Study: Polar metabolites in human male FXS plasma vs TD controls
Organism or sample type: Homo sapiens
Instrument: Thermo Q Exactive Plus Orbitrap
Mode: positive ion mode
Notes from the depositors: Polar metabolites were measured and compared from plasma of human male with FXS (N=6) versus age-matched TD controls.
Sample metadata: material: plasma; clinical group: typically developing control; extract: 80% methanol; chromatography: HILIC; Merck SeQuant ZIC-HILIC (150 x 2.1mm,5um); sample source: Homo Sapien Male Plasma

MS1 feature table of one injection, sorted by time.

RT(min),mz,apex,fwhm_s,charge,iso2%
6.68,98.060,2.7e5,20,-,-
6.68,310.107,2.7e5,9,-,-
6.68,384.143,2.0e5,10,-,-
6.68,214.099,1.8e5,14,-,-
6.68,206.121,1.5e5,17,-,-
6.68,170.096,1.2e5,10,-,-
6.68,143.118,1.2e5,66,-,-
6.68,208.133,1.2e5,44,-,-
6.68,294.129,1.1e5,9,-,-
6.71,250.093,5.6e5,66,-,-
6.71,160.034,4.4e5,16,-,-
6.71,283.132,3.7e5,14,-,-
6.71,198.112,3.0e5,20,-,-
6.71,255.155,2.7e5,36,-,-
6.71,148.116,2.5e5,19,-,-
6.71,126.091,2.0e5,23,-,-
6.71,124.076,1.8e5,70,-,-
6.71,189.160,1.5e5,26,-,-
6.71,118.134,1.2e5,23,-,-
6.71,208.096,1.1e5,14,-,-
6.71,83.050,1.0e5,21,-,-
6.71,192.575,9.6e4,9,-,-
6.71,368.425,9.0e4,9,-,-
6.73,180.102,5.7e5,21,-,-
6.73,74.079,4.9e5,13,-,-
6.73,194.048,4.1e5,18,-,-
6.73,71.063,2.2e5,9,-,-
6.73,216.123,2.0e5,39,-,-
6.73,280.186,1.4e5,41,-,-
6.73,116.681,1.0e5,16,-,-
6.73,148.087,9.4e4,14,-,-
6.73,450.154,8.7e4,11,-,-
6.73,206.102,7.6e4,18,-,-
6.73,89.071,6.4e4,21,-,-
6.73,97.178,5.6e4,10,-,-
6.76,116.110,5.4e5,14,-,-
6.76,95.049,3.7e5,16,-,-
6.76,365.105,2.3e5,17,-,-
6.76,171.075,1.6e5,23,-,-
6.76,278.248,1.3e5,21,-,-
6.76,213.094,1.2e5,41,-,-
6.76,120.084,1.2e5,11,-,-
6.76,168.065,1.1e5,16,-,-
6.76,178.086,9.9e4,23,-,-
6.78,211.105,2.4e5,11,-,-
6.78,174.019,1.8e5,16,-,-
6.78,247.106,1.3e5,71,-,-
6.78,138.091,1.3e5,26,-,-
6.78,169.133,8.3e4,13,-,-
6.80,116.082,4.8e5,16,-,-
6.80,188.101,4.5e5,16,-,-
6.80,184.181,1.9e5,23,-,-
6.80,302.159,1.6e5,16,-,-
6.80,172.133,1.2e5,11,-,-
6.80,216.084,1.1e5,11,-,-
6.80,190.122,1.1e5,11,-,-
6.80,127.106,1.0e5,16,-,-
6.83,118.065,2.9e5,20,-,-
6.83,225.144,2.0e5,21,-,-
6.83,88.095,1.6e5,31,-,-
6.83,158.092,1.4e5,10,-,-
6.83,173.128,1.3e5,13,-,-
6.83,116.090,1.3e5,21,-,-
6.83,239.160,1.2e5,66,-,-
6.83,170.096,1.1e5,13,-,-
6.83,120.091,1.1e5,17,-,-
6.83,185.128,9.6e4,16,-,-
6.83,178.097,8.7e4,9,-,-
6.83,202.155,8.6e4,20,-,-
6.85,226.045,4.2e5,16,-,-
6.85,219.134,2.5e5,24,-,-
6.85,152.037,2.5e5,14,-,-
6.85,152.070,1.8e5,37,-,-
6.85,191.186,1.6e5,54,-,-
6.85,119.118,1.4e5,13,-,-
6.85,153.066,1.2e5,19,-,-
6.85,183.079,1.2e5,57,-,-
6.85,164.092,9.2e4,17,-,-
6.85,496.339,8.7e4,13,-,-
6.85,260.058,6.1e4,7,-,-
6.87,121.065,3.0e5,17,-,-
6.87,162.076,2.5e5,17,-,-
6.87,218.102,2.5e5,20,-,-
6.87,288.155,1.6e5,10,-,-
6.87,88.040,1.3e5,16,-,-
6.87,228.102,1.3e5,17,-,-
6.87,252.191,1.2e5,37,-,-
6.87,209.149,1.1e5,51,-,-
6.87,292.186,7.9e4,7,-,-
6.87,161.071,7.6e4,13,-,-
6.87,185.165,7.4e4,11,-,-
6.87,175.086,6.3e4,9,-,-
6.90,128.118,4.2e5,71,-,-
6.90,166.086,4.2e5,13,-,-
6.90,179.154,2.8e5,19,-,-
6.90,170.129,2.6e5,19,-,-
6.90,157.133,2.6e5,16,-,-
6.90,230.150,2.0e5,76,-,-
6.90,132.149,1.7e5,44,-,-
6.90,246.112,1.7e5,14,-,-
6.90,316.190,1.3e5,13,-,-
6.90,268.186,1.3e5,61,-,-
6.90,167.118,1.2e5,19,-,-
6.90,242.157,1.1e5,17,-,-
6.90,130.050,1.1e5,13,-,-
6.90,105.045,1.1e5,21,-,-
6.90,208.108,9.9e4,10,-,-
6.90,192.138,9.8e4,11,-,-
6.90,147.076,7.8e4,9,-,-
6.90,82.014,7.5e4,9,-,-
6.90,168.077,7.2e4,6,-,-
6.92,139.018,4.6e5,97,-,-
6.92,97.076,4.5e5,21,-,-
6.92,118.091,1.7e5,9,-,-
6.92,276.144,1.5e5,10,-,-
6.92,193.154,1.4e5,11,-,-
6.92,187.144,1.3e5,14,-,-
6.92,277.199,1.1e5,10,-,-
6.92,204.087,1.1e5,13,-,-
6.92,144.138,8.2e4,11,-,-
6.92,175.119,7.9e4,9,-,-
6.92,116.143,7.4e4,6,-,-
6.92,128.107,6.5e4,7,-,-
6.95,123.085,4.5e5,81,-,-
6.95,139.050,1.7e5,20,-,-
6.95,284.196,1.0e5,10,-,-
6.97,146.165,3.8e5,76,-,-
6.97,264.191,1.2e5,47,-,-
6.97,271.077,1.0e5,10,-,-
6.97,112.076,8.6e4,10,-,-
6.97,117.139,6.4e4,7,-,-
6.99,177.102,2.3e5,17,-,-
6.99,143.154,1.8e5,78,-,-
6.99,129.139,1.6e5,83,-,-
6.99,294.202,1.4e5,31,-,-
7.02,162.127,4.9e5,6,-,-
7.02,219.097,3.5e5,17,-,-
7.02,141.138,2.9e5,151,-,-
7.02,164.067,2.7e5,37,-,-
7.02,212.118,1.9e5,76,-,-
7.02,366.115,1.8e5,6,-,-
7.02,132.121,1.7e5,16,-,-
7.04,200.068,6.0e5,11,-,-
7.04,344.133,4.5e5,13,-,-
7.04,290.159,3.0e5,19,-,-
7.04,101.071,1.7e5,13,-,-
7.06,75.100,3.8e5,165,-,-
7.06,178.118,1.6e5,10,-,-
7.06,262.128,1.5e5,14,-,-
7.06,142.105,1.0e5,46,-,-
7.09,85.028,3.1e5,13,-,-
7.11,212.999,3.7e5,14,-,-
7.11,97.992,3.4e5,100,-,-
7.11,372.318,3.4e5,11,-,-
7.11,125.038,1.5e5,51,-,-
7.11,119.085,1.4e5,18,-,-
7.14,173.092,5.0e5,28,-,-
7.14,323.217,4.2e5,7,-,-
7.14,210.196,2.6e5,91,-,-
7.14,192.113,2.3e5,83,-,-
7.14,161.114,1.8e5,11,-,-
7.14,151.061,1.4e5,16,-,-
7.18,178.107,3.2e5,17,-,-
7.21,244.129,2.2e5,9,-,-
7.21,400.059,1.9e5,6,-,-
7.23,169.035,5.3e5,13,-,-
7.23,147.022,4.0e5,11,-,-
7.23,112.076,2.7e5,16,-,-
7.23,130.106,1.4e5,9,-,-
7.25,284.196,2.6e5,16,-,-
7.25,247.128,2.2e5,10,-,-
7.25,365.173,1.2e5,7,-,-
7.28,98.097,2.4e5,78,-,-
7.28,416.373,1.4e5,38,-,-
7.28,156.102,9.8e4,13,-,-
7.28,119.086,9.4e4,28,-,-
7.30,297.005,5.0e5,11,-,-
7.30,301.001,1.8e5,11,-,-
7.30,174.127,1.4e5,65,-,-
7.30,170.096,8.7e4,27,-,-
7.30,313.069,8.6e4,13,-,-
7.30,339.264,6.8e4,7,-,-
7.30,217.118,6.5e4,13,-,-
7.32,299.002,3.1e5,13,-,-
7.32,428.275,2.1e5,17,-,-
7.32,118.082,1.3e5,11,-,-
7.32,196.060,1.2e5,9,-,-
7.32,279.093,1.1e5,34,-,-
7.32,168.149,8.1e4,9,-,-
7.32,121.065,5.6e4,20,-,-
7.32,150.112,5.3e4,10,-,-
7.35,302.087,6.3e5,11,1,-
7.35,177.159,2.9e5,16,-,-
7.35,332.982,2.7e5,13,-,-
7.35,127.050,2.4e5,11,-,-
7.35,257.074,2.2e5,10,-,-
7.35,126.895,1.5e5,16,-,-
7.35,124.897,1.4e5,14,-,-
7.35,237.196,9.7e4,27,-,-
7.35,116.126,6.0e4,7,-,-
7.37,334.979,3.7e5,10,-,-
7.37,185.056,2.8e5,9,-,-
7.37,336.977,1.8e5,10,-,-
7.37,159.149,1.6e5,72,-,-
7.37,277.199,1.6e5,33,-,-
7.37,76.076,1.5e5,51,-,-
7.37,316.190,1.2e5,10,-,-
7.37,318.987,1.1e5,9,-,-
7.37,87.100,8.1e4,31,-,-
7.37,186.196,7.7e4,9,-,-
7.37,148.060,7.6e4,17,-,-
7.37,365.206,7.0e4,23,-,-
7.37,156.149,7.0e4,9,-,-
7.37,127.058,6.6e4,10,-,-
7.40,194.084,6.2e5,34,1,-
7.40,161.165,5.0e5,33,-,-
7.40,277.089,2.3e5,9,-,-
7.40,189.087,2.1e5,13,-,-
7.40,520.508,1.7e5,33,-,-
7.40,198.080,1.4e5,23,-,-
7.40,784.583,1.2e5,30,-,-
7.40,155.154,1.1e5,34,-,-
7.40,208.133,1.0e5,23,-,-
7.40,192.138,8.7e4,10,-,-
7.40,182.033,8.7e4,20,-,-
7.40,82.066,7.0e4,10,-,-
7.40,154.072,6.9e4,11,-,-
7.40,148.087,6.9e4,9,-,-
7.40,183.149,6.4e4,11,-,-
7.42,300.165,5.7e5,10,-,-
7.42,217.082,3.3e5,17,-,-
7.42,160.060,3.1e5,14,-,-
7.42,212.084,2.8e5,17,-,-
7.42,150.077,2.7e5,54,-,-
7.42,155.081,2.5e5,43,-,-
7.42,145.097,2.3e5,38,-,-
7.42,294.100,2.1e5,13,-,-
7.42,137.059,1.7e5,44,-,-
7.42,328.105,1.1e5,7,-,-
7.42,122.071,1.0e5,36,-,-
7.42,212.108,1.0e5,16,-,-
7.42,313.175,9.5e4,26,-,-
7.42,202.108,7.7e4,14,-,-
7.42,103.087,6.7e4,16,-,-
7.42,204.179,6.5e4,6,-,-
7.44,137.065,5.0e5,37,-,-
7.44,204.087,1.3e5,46,-,-
7.44,236.089,1.2e5,14,-,-
7.44,99.056,1.1e5,55,-,-
7.44,348.070,1.1e5,21,-,-
7.44,151.061,1.1e5,29,-,-
7.44,333.168,9.6e4,10,-,-
7.44,496.339,9.4e4,26,-,-
7.44,255.107,9.1e4,9,-,-
7.44,163.060,8.5e4,10,-,-
7.44,116.143,7.9e4,11,-,-
7.44,230.102,7.6e4,16,-,-
7.44,188.070,6.3e4,19,-,-
7.47,158.154,6.0e5,24,1,-
7.47,239.139,4.8e5,31,-,-
7.47,101.108,2.7e5,55,-,-
7.47,264.107,1.9e5,16,-,-
7.47,215.094,1.2e5,23,-,-
7.47,163.133,6.2e4,16,-,-
7.47,136.056,6.1e4,14,-,-
7.47,200.092,5.3e4,16,-,-
7.49,239.106,6.2e5,23,-,-
7.49,283.049,9.5e4,7,-,-
7.49,287.060,9.5e4,7,-,-
7.49,761.587,7.6e4,17,-,-
7.49,206.102,7.4e4,9,-,-
7.51,446.053,3.4e5,7,-,-
7.51,444.056,2.4e5,10,-,-
7.51,177.043,2.1e5,10,-,-
7.51,717.060,2.0e5,7,-,-
7.51,336.053,1.9e5,9,-,-
7.51,501.053,1.8e5,9,-,-
7.51,393.049,1.4e5,7,-,-
7.51,304.086,1.2e5,7,-,-
7.51,503.050,1.0e5,7,-,-
7.51,442.058,8.4e4,6,-,-
7.51,307.095,6.3e4,7,-,-
7.54,713.066,3.9e5,10,-,-
7.54,156.984,3.4e5,17,-,-
7.54,338.050,3.3e5,10,-,-
7.54,340.047,2.9e5,10,-,-
7.54,499.056,2.8e5,10,-,-
7.54,711.069,2.8e5,10,-,-
7.54,715.063,2.6e5,10,-,-
7.54,129.055,2.0e5,10,-,-
7.54,448.050,2.0e5,9,-,-
7.54,183.086,2.0e5,10,-,-
7.54,497.059,1.9e5,9,-,-
7.54,165.076,1.9e5,7,-,-
7.54,179.040,1.8e5,10,-,-
7.54,285.047,1.7e5,9,-,-
7.54,391.053,1.6e5,6,-,-
7.54,147.076,1.4e5,21,-,-
7.54,342.044,1.3e5,7,-,-
7.54,112.040,1.0e5,24,-,-
7.54,287.043,9.9e4,7,-,-
7.54,450.047,8.7e4,7,-,-
7.54,719.056,8.5e4,7,-,-
7.54,83.050,7.8e4,10,-,-
7.54,114.128,5.6e4,7,-,-
7.56,198.010,2.1e5,16,-,-
7.56,709.072,1.4e5,7,-,-
7.56,170.081,1.2e5,43,-,-
7.56,147.065,1.2e5,9,-,-
7.56,152.057,1.1e5,19,-,-
7.56,136.021,1.1e5,50,-,-
7.56,240.142,7.5e4,23,-,-
7.56,205.097,7.4e4,27,-,-
7.59,284.133,5.9e5,13,1,-
7.59,128.071,5.8e5,7,-,-
7.59,274.090,2.8e5,16,-,-
7.59,213.094,1.9e5,24,-,-
7.59,130.050,1.7e5,24,-,-
7.59,158.981,1.4e5,19,-,-
7.59,212.081,1.1e5,20,-,-
7.59,186.076,8.5e4,20,-,-
7.59,200.007,8.2e4,16,-,-
7.59,258.109,7.6e4,9,-,-
7.59,302.071,7.3e4,7,-,-
7.61,234.097,5.3e5,10,-,-
7.61,114.055,3.4e5,19,-,-
7.61,137.046,3.1e5,20,-,-
7.61,212.085,2.8e5,13,-,-
7.61,248.113,2.4e5,11,-,-
7.61,212.086,2.2e5,7,-,-
7.61,216.086,1.9e5,10,-,-
7.61,479.191,1.2e5,7,-,-
7.61,221.113,1.0e5,10,-,-
7.61,171.076,9.9e4,37,-,-
7.61,127.039,8.5e4,20,-,-
7.61,183.076,6.0e4,13,-,-
7.63,205.118,3.1e5,13,-,-
7.63,141.066,2.0e5,60,-,-
7.63,159.076,1.9e5,26,-,-
7.63,247.139,1.7e5,10,-,-
7.63,269.100,1.7e5,58,-,-
7.63,176.128,1.2e5,14,-,-
7.63,120.081,1.1e5,47,-,-
7.63,134.117,1.0e5,34,-,-
7.63,168.065,8.9e4,40,-,-
7.63,333.168,7.7e4,7,-,-
7.63,127.058,7.1e4,9,-,-
7.63,270.109,6.8e4,19,-,-
7.63,157.061,6.8e4,20,-,-
7.63,232.082,5.5e4,9,-,-
7.66,187.108,3.5e5,17,-,-
7.66,185.128,1.5e5,16,-,-
7.66,316.190,1.4e5,13,-,-
7.66,428.275,1.2e5,10,-,-
7.66,80.948,1.2e5,23,-,-
7.66,164.092,1.2e5,46,-,-
7.66,209.092,1.1e5,48,-,-
7.66,197.092,1.0e5,30,-,-
7.66,164.128,9.2e4,29,-,-
7.68,82.066,2.6e5,13,-,-
7.68,304.100,2.1e5,10,-,-
7.68,187.144,1.9e5,17,-,-
7.68,124.076,1.6e5,50,-,-
7.68,153.122,1.1e5,26,-,-
7.68,159.091,9.9e4,10,-,-
7.68,351.158,9.5e4,9,-,-
7.68,186.160,9.2e4,27,-,-
7.68,208.108,9.0e4,29,-,-
7.68,198.076,7.4e4,17,-,-
7.68,174.102,7.4e4,14,-,-
7.68,126.091,6.5e4,9,-,-
7.68,234.133,6.5e4,10,-,-
7.70,97.076,3.6e5,71,-,-
7.70,100.076,3.5e5,14,-,-
7.70,176.118,2.8e5,33,-,-
7.70,227.063,2.0e5,9,-,-
7.70,157.133,1.9e5,57,-,-
7.70,182.129,1.8e5,53,-,-
7.70,310.113,1.5e5,21,-,-
7.70,416.373,1.4e5,37,-,-
7.70,118.091,1.4e5,29,-,-
7.70,199.108,1.4e5,54,-,-
7.70,140.070,1.0e5,11,-,-
7.70,296.020,9.7e4,9,-,-
7.73,263.123,3.0e5,26,-,-
7.73,167.118,1.3e5,38,-,-
7.73,332.095,1.1e5,9,-,-
7.73,239.149,6.8e4,14,-,-
7.75,151.086,3.3e5,28,-,-
7.75,133.097,2.7e5,19,-,-
7.75,172.116,2.5e5,78,-,-
7.75,190.107,2.4e5,38,-,-
7.75,169.097,2.2e5,65,-,-
7.75,197.128,2.1e5,34,-,-
7.75,198.043,1.7e5,11,-,-
7.75,277.061,1.6e5,16,-,-
7.75,198.123,1.5e5,30,-,-
7.75,191.081,1.4e5,36,-,-
7.75,142.050,1.2e5,26,-,-
7.75,202.155,1.0e5,14,-,-
